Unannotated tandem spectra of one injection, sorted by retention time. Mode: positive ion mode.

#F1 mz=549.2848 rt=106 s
<peaks>
* 549.2914   100
* 519.2495   7
* 504.3565   11
* 437.1994   13
* 220.1278   3
* 185.0737   4
* 184.0810   2
* 184.0713   8
* 133.0603   4
* 59.0636   13
</peaks>

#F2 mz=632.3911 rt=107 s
<peaks>
* 632.3957   100
* 615.1797   3
* 614.1533   8
* 533.2896   6
* 413.1950   3
* 309.1277   3
* 142.1376   2
* 133.0595   2
* 119.0950   2
* 119.0838   7
* 100.1136   8
</peaks>

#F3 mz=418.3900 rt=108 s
<peaks>
* 418.3945   100
* 358.1789   11
* 358.1643   4
* 319.1948   11
* 159.0832   15
* 148.1207   2
* 100.1123   82
* 55.0628   10
</peaks>

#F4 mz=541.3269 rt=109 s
<peaks>
* 541.3336   100
* 523.4374   4
* 511.7932   4
* 506.4407   4
* 504.3627   3
* 504.3327   29
* 504.2848   6
* 483.3611   1
* 481.1682   7
* 457.2026   3
* 393.1659   6
* 321.2068   3
* 219.1743   9
* 104.1091   11
</peaks>

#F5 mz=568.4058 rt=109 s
<peaks>
* 568.4092   15
* 551.2884   1
* 510.3562   100
* 509.2765   2
* 509.2609   3
* 492.3475   6
* 184.0730   27
* 104.1090   3
* 100.1110   1
</peaks>

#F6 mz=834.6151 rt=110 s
<peaks>
* 834.6041   100
* 694.4100   2
* 635.3992   8
* 635.3685   2
* 554.3451   2
* 554.3245   2
* 554.2987   5
* 553.3328   1
* 544.3284   2
* 544.3173   1
* 532.3369   34
* 518.3243   4
* 502.7533   6
* 485.2527   2
* 473.2773   2
* 473.2593   5
* 451.2158   6
* 177.1105   3
* 133.0857   3
* 104.1095   2
</peaks>

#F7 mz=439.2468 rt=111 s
<peaks>
* 439.2499   52
* 379.2653   1
* 379.2441   8
* 379.2195   12
* 337.2152   1
* 320.2008   6
* 319.1962   100
* 305.1837   3
* 263.1238   6
* 199.1178   3
* 161.1357   2
* 159.1191   5
* 157.1001   2
* 149.1014   1
* 135.0824   4
* 133.0686   3
* 129.0581   2
* 119.0868   4
* 115.0369   1
* 111.0439   1
* 107.0823   3
* 95.0493   2
</peaks>

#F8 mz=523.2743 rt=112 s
<peaks>
* 523.2798   21
* 521.6743   20
* 505.3480   46
* 504.3583   5
* 463.2196   4
* 446.2760   4
* 258.1097   9
* 185.0791   19
* 184.0732   100
* 124.9985   13
* 105.1121   6
* 104.1082   23
* 86.0995   9
* 59.0655   8
</peaks>

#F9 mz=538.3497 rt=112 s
<peaks>
* 521.4407   5
* 521.4233   27
* 521.2498   19
* 521.1897   25
* 503.4231   9
* 497.2936   5
* 485.3912   13
* 480.3465   100
* 478.1955   18
* 467.3784   2
* 465.1744   22
* 439.2571   24
* 409.1275   12
* 331.1512   6
* 319.1110   4
* 315.0771   8
* 305.1639   3
* 259.0142   46
* 213.0583   10
* 184.0732   1
* 151.1108   3
* 147.0157   7
* 125.0018   2
* 117.0117   4
* 104.1060   4
* 100.1126   17
* 74.0981   4
</peaks>

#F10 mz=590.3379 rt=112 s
<peaks>
* 590.3425   67
* 532.3355   3
* 510.4588   1
* 491.2315   22
* 435.1722   100
* 417.1601   2
* 379.1133   5
* 229.0022   24
* 183.0430   7
* 165.0325   5
* 147.0250   2
* 117.0106   3
* 100.1118   6
</peaks>

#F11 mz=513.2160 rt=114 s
<peaks>
* 513.2164   48
* 496.4056   5
* 457.1546   100
* 185.0744   6
* 184.0661   2
* 133.0926   3
* 104.1111   3
* 86.0933   2
</peaks>

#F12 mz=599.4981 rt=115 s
<peaks>
* 599.4991   63
* 582.3481   4
* 581.3710   14
* 526.3021   11
* 512.3555   6
* 511.3672   4
* 510.3496   9
* 470.2308   35
* 372.2400   6
* 319.1974   100
* 297.2443   3
* 219.1815   2
* 184.0788   8
* 179.1060   2
* 163.1151   9
* 104.1099   5
* 59.0678   3
* 59.0592   4
</peaks>

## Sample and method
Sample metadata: method: reversed-phase LC-MS, positive mode, QTOF; run type: pooled QC
Dataset: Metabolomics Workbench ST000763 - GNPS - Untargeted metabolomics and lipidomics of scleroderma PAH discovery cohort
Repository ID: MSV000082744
